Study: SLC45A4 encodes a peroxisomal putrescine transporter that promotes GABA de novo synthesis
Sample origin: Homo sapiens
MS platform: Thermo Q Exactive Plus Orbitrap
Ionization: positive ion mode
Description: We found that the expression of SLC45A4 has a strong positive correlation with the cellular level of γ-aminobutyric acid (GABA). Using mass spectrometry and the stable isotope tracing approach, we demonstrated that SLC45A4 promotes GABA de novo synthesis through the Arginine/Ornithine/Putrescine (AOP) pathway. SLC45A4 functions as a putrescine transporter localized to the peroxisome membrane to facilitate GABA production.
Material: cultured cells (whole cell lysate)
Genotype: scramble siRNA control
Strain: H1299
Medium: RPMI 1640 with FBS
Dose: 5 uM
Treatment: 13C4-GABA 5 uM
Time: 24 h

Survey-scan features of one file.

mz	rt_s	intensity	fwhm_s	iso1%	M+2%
87.092	5	2.0e6	10	-	-
115.123	6	4.9e5	13	7	-
265.955	9	3.2e5	71	-	-
721.505	71	6.4e5	4	47	13
663.452	71	6.2e5	7	44	12
708.510	71	5.8e5	5	50	12
680.479	72	1.5e6	7	47	12
628.193	72	3.2e5	6	53	44
413.265	72	1.5e6	6	26	4
436.341	72	9.0e5	6	29	4
391.283	73	6.4e6	6	26	-
554.175	73	3.8e5	6	44	-
444.379	73	6.5e5	6	25	-
226.180	73	1.0e6	5	14	-
408.308	73	7.2e5	5	23	-
431.383	73	4.9e5	5	29	-
244.190	73	4.6e5	5	12	-
228.195	74	9.3e5	7	13	-
393.285	75	1.2e7	6	23	3
421.316	75	2.7e6	6	24	3
376.258	75	1.8e6	6	21	-
398.240	75	1.5e6	6	22	-
360.362	77	7.1e5	5	27	-
434.312	77	9.9e5	8	26	-
830.565	77	5.2e5	6	52	-
332.330	78	3.8e6	5	26	3
832.582	78	1.4e6	6	53	-
863.633	78	3.3e5	6	-	-
536.164	78	3.2e5	11	-	-
808.582	78	5.9e6	6	-	-
792.586	78	3.3e5	6	52	-
768.587	79	8.0e5	6	48	-
794.603	79	5.1e5	6	52	-
304.299	79	3.4e6	5	24	3
806.567	79	2.1e6	5	55	-
804.550	79	5.5e5	6	54	-
750.540	79	5.2e5	5	-	-
766.570	79	4.3e5	6	49	-
786.598	79	1.9e7	5	50	26
758.567	79	1.4e7	5	48	-
782.566	79	8.0e6	6	48	-
784.582	79	6.9e6	5	49	-
810.597	79	4.3e6	6	49	-
809.586	79	3.0e6	6	-	-
768.550	79	2.1e6	5	43	-
744.552	79	1.9e6	5	51	-
772.583	79	1.7e6	5	49	-
780.550	79	1.7e6	6	50	-
836.613	79	1.7e6	6	54	-
766.535	79	1.4e6	5	54	-
834.598	79	1.3e6	6	53	-
814.629	79	7.8e5	6	52	19
740.521	79	6.4e5	5	49	-
862.629	79	5.9e5	6	-	-
716.521	79	5.2e5	4	41	-
794.565	79	5.0e5	5	69	-
800.613	79	4.6e5	5	49	-
792.550	79	3.8e5	5	63	-
796.618	79	3.1e5	6	-	-
760.583	79	3.7e7	5	46	12
732.552	79	1.6e7	5	44	22
730.537	79	1.8e6	5	46	-
754.534	79	1.4e6	6	48	-
756.552	79	1.3e6	5	53	-
704.521	79	1.2e6	4	41	-
774.598	79	1.2e6	5	-	-
746.603	79	1.1e6	5	-	-
838.629	79	9.9e5	6	52	18
724.526	79	9.3e5	5	44	14
718.536	79	8.9e5	4	-	-
864.645	79	7.4e5	5	56	-
796.580	79	5.2e5	5	48	-
742.535	79	4.3e5	5	46	-
818.636	79	4.1e5	8	-	-
790.536	79	3.3e5	5	-	-
770.602	79	3.3e5	5	43	-
746.567	80	2.7e6	5	48	14
744.588	80	6.9e5	5	50	-
752.556	80	4.4e5	5	52	23
728.519	80	3.3e5	6	-	-
718.572	80	7.0e5	5	46	-
770.563	80	5.3e5	5	-	-
678.505	80	5.0e5	4	43	-
706.536	80	3.4e6	4	40	10
775.602	80	5.6e5	5	-	-
747.607	80	5.2e5	5	-	-
720.551	80	4.7e5	4	44	-
719.540	80	4.5e5	4	-	-
399.769	81	3.4e5	9	53	-
327.349	82	2.6e6	6	48	-
300.289	82	4.0e5	4	21	-
703.573	82	1.6e6	4	38	11
199.039	83	7.6e5	26	7	-
222.054	84	2.3e6	23	-	-
206.077	85	3.6e5	27	12	17
339.017	86	8.2e5	18	12	-
185.021	86	8.0e5	23	-	-
122.081	86	4.4e5	16	-	-
115.117	86	4.2e5	14	-	-
215.125	86	5.8e5	6	-	-
344.984	87	1.6e6	13	10	-
379.993	87	7.2e5	15	11	-
426.987	87	4.2e5	13	12	-
222.004	87	9.3e6	17	7	1
262.981	87	6.2e6	16	7	-
100.112	87	7.2e5	22	-	-
302.973	87	3.6e5	18	-	-
146.165	87	1.4e7	13	-	-
297.990	87	1.8e6	18	-	-
338.967	87	1.8e6	16	9	-
166.051	87	7.1e5	26	-	-
502.972	88	3.9e5	12	-	-
404.992	88	3.1e5	16	-	-
180.978	88	5.6e6	16	5	1
420.970	88	1.2e6	15	12	-
98.976	88	1.1e6	23	-	-
141.005	88	6.1e5	22	11	-
203.222	88	1.6e6	11	-	-
158.012	88	1.5e6	29	5	-
147.168	88	1.1e6	13	-	-
173.078	88	8.7e5	12	-	-
129.138	88	7.2e5	13	8	-
206.027	89	9.3e5	20	-	-
198.989	89	6.2e5	22	-	-
217.104	89	5.9e5	10	-	-
282.013	89	3.2e5	18	15	17
247.003	89	9.6e5	18	12	-
166.667	89	9.4e5	14	-	-
124.024	89	5.4e5	24	16	-
167.048	90	9.2e5	27	-	-
200.022	90	1.0e7	18	7	-
165.051	90	6.3e6	28	-	-
218.033	90	7.7e5	22	-	-
322.989	90	3.4e5	17	-	-
143.994	90	3.1e5	23	-	-
241.049	90	5.0e6	20	9	-
158.996	90	6.6e5	16	-	-
175.001	90	6.2e5	21	-	-
260.043	90	5.5e5	14	10	-
184.045	91	1.2e6	17	-	-
323.039	93	3.5e5	22	-	-
225.071	94	7.9e5	18	-	-
146.980	94	6.0e5	38	-	-
144.982	97	1.2e6	38	-	-
163.075	121	7.3e5	24	-	-
107.967	122	4.0e5	9	-	-
388.211	122	4.9e5	11	24	-
184.003	122	4.1e5	10	-	-
228.195	122	3.7e5	22	-	-
210.169	122	3.3e5	11	-	-
239.127	123	6.9e5	26	15	-
238.201	123	5.5e5	8	12	-
215.125	123	3.3e5	12	-	-
115.123	123	3.2e5	34	-	-
114.091	123	3.7e6	15	6	-
406.279	123	2.0e6	11	22	3
193.143	123	8.2e5	11	11	-
360.180	123	7.1e5	19	-	-
322.185	123	4.3e5	10	16	-
288.289	123	3.6e5	7	20	-
204.995	123	1.4e6	29	8	59
251.185	123	7.0e5	16	-	-
208.990	123	5.7e5	27	6	-
343.153	123	4.1e5	88	22	-
294.154	123	3.9e5	29	-	-
378.248	124	2.4e6	32	20	3
361.221	124	1.6e6	34	19	-
277.128	124	5.5e5	26	-	-
335.105	125	4.5e5	4	23	-
138.091	125	4.3e5	4	-	-
304.299	125	1.5e6	4	23	-
332.330	125	1.5e6	3	24	7
713.711	125	8.9e5	4	53	14
756.552	125	6.3e5	4	57	-
678.505	125	3.8e5	4	-	-
862.628	125	3.7e5	4	62	-
300.289	125	3.7e5	5	20	-
496.339	126	1.6e6	4	27	-
768.550	126	1.1e6	5	49	28
522.355	126	8.8e5	4	30	-
806.567	126	8.4e5	4	55	-
313.333	126	7.9e5	3	41	-
704.522	126	7.8e5	4	41	-
130.159	126	7.3e5	4	-	-
524.371	126	7.0e5	4	29	-
701.557	126	6.9e5	3	38	-
200.200	126	6.1e5	4	15	-
834.598	126	5.9e5	4	63	-
344.329	126	5.8e5	4	44	-
342.354	126	5.4e5	5	53	-
716.686	126	5.4e5	3	45	-
724.526	126	4.9e5	4	44	-
864.645	126	4.8e5	4	48	-
219.174	126	4.1e5	4	14	-
720.551	126	3.9e5	4	44	-
800.614	126	3.8e5	4	44	16
320.341	126	3.4e5	3	45	-
760.583	126	2.8e7	4	46	13
327.349	126	2.1e7	4	46	-
786.598	126	1.3e7	4	48	-
